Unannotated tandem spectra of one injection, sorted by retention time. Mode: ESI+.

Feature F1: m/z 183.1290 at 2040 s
69.963 : 6 | 127.152 : 13 | 138.120 : 91 | 155.145 : 100 | 156.204 : 4

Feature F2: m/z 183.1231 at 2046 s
70.038 : 6 | 127.071 : 14 | 138.149 : 98 | 139.134 : 4 | 155.132 : 100 | 156.171 : 4

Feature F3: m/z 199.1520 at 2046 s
67.992 : 5 | 86.074 : 100 | 136.172 : 58 | 143.156 : 12 | 153.115 : 47 | 154.117 : 29 | 171.088 : 26 | 181.090 : 22 |
181.963 : 3

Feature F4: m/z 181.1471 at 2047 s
67.993 : 5 | 70.061 : 13 | 86.075 : 54 | 113.071 : 14 | 136.104 : 12 | 153.078 : 100 | 154.124 : 8

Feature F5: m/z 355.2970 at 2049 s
127.117 : 84 | 128.086 : 4 | 137.146 : 9 | 155.113 : 100 | 156.095 : 5

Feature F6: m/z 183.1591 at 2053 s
70.031 : 5 | 127.091 : 17 | 138.159 : 88 | 139.119 : 7 | 155.155 : 100 | 156.112 : 7

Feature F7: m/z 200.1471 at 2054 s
70.026 : 43 | 81.052 : 20 | 84.083 : 21 | 95.041 : 19 | 110.123 : 34 | 152.114 : 66 | 156.055 : 49 | 170.097 : 16 |
171.109 : 19 | 172.001 : 33 | 172.998 : 18 | 182.026 : 100 | 183.020 : 26 | 184.144 : 28

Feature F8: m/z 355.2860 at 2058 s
109.100 : 7 | 127.116 : 83 | 128.122 : 3 | 137.114 : 11 | 155.154 : 100 | 156.120 : 6

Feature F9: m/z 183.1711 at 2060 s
70.082 : 4 | 127.090 : 13 | 138.093 : 92 | 139.138 : 6 | 155.140 : 100 | 156.120 : 7

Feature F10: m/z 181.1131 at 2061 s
70.012 : 7 | 121.015 : 4 | 125.073 : 46 | 135.095 : 5 | 136.061 : 6 | 137.015 : 5 | 137.981 : 4 | 139.127 : 5 |
152.129 : 9 | 153.072 : 100 | 154.087 : 12 | 163.056 : 25 | 164.102 : 6

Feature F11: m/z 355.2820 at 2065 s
109.098 : 12 | 127.127 : 73 | 128.097 : 6 | 137.075 : 7 | 155.120 : 100 | 156.057 : 7

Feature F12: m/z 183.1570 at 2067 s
70.035 : 5 | 127.083 : 13 | 138.146 : 86 | 139.160 : 6 | 155.159 : 100 | 156.104 : 9

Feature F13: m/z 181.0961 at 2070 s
70.039 : 8 | 120.980 : 5 | 125.074 : 50 | 125.953 : 4 | 135.071 : 10 | 136.114 : 8 | 137.013 : 3 | 138.019 : 4 |
139.044 : 5 | 153.080 : 100 | 154.023 : 9 | 162.013 : 3 | 163.014 : 27 | 164.042 : 5

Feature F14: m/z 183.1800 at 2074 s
70.049 : 5 | 127.103 : 14 | 138.123 : 99 | 139.164 : 7 | 155.178 : 100 | 156.104 : 10

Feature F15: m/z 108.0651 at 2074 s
52.964 : 17 | 79.056 : 15 | 80.097 : 100 | 80.998 : 73

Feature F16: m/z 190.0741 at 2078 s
57.995 : 44 | 85.986 : 7 | 88.109 : 7 | 100.099 : 8 | 112.064 : 9 | 124.053 : 4 | 127.016 : 5 | 130.127 : 7 |
147.039 : 5 | 161.008 : 14 | 162.036 : 14 | 163.049 : 6 | 172.091 : 100 | 172.894 : 10

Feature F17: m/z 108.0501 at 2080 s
79.972 : 99 | 81.005 : 100 | 96.014 : 6

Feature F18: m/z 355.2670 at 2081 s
109.053 : 10 | 127.163 : 73 | 137.124 : 10 | 155.073 : 100 | 155.933 : 12

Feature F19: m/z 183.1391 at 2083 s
70.034 : 4 | 127.055 : 12 | 138.178 : 87 | 139.180 : 6 | 155.123 : 100 | 156.146 : 4

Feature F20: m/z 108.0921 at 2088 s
80.079 : 86 | 81.021 : 100

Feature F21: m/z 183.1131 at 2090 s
69.977 : 7 | 127.094 : 14 | 138.153 : 99 | 155.110 : 100 | 156.160 : 4

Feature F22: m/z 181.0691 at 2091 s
70.103 : 7 | 121.035 : 7 | 125.140 : 48 | 134.027 : 5 | 135.069 : 6 | 136.080 : 6 | 136.990 : 10 | 138.033 : 5 |
139.075 : 5 | 152.076 : 9 | 153.088 : 100 | 154.073 : 9 | 163.051 : 29 | 164.028 : 4

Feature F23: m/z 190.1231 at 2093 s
86.052 : 4 | 100.063 : 5 | 112.094 : 6 | 130.055 : 7 | 144.139 : 4 | 145.159 : 4 | 147.064 : 7 | 154.095 : 7 |
161.066 : 9 | 162.095 : 15 | 163.131 : 11 | 171.068 : 4 | 172.058 : 100 | 172.920 : 8

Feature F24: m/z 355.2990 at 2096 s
127.158 : 73 | 128.074 : 4 | 137.119 : 11 | 155.180 : 100

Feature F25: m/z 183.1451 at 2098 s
70.032 : 7 | 127.094 : 13 | 138.184 : 94 | 139.175 : 5 | 155.097 : 100 | 156.143 : 4

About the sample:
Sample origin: Trichophyton erinacei
MS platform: Orbitrap Fusion
Extract: HP-20 resin, acetone eluate
Medium: Sabouraud dextrose broth
Material: culture broth extract
Strain: IMI 101051
Project: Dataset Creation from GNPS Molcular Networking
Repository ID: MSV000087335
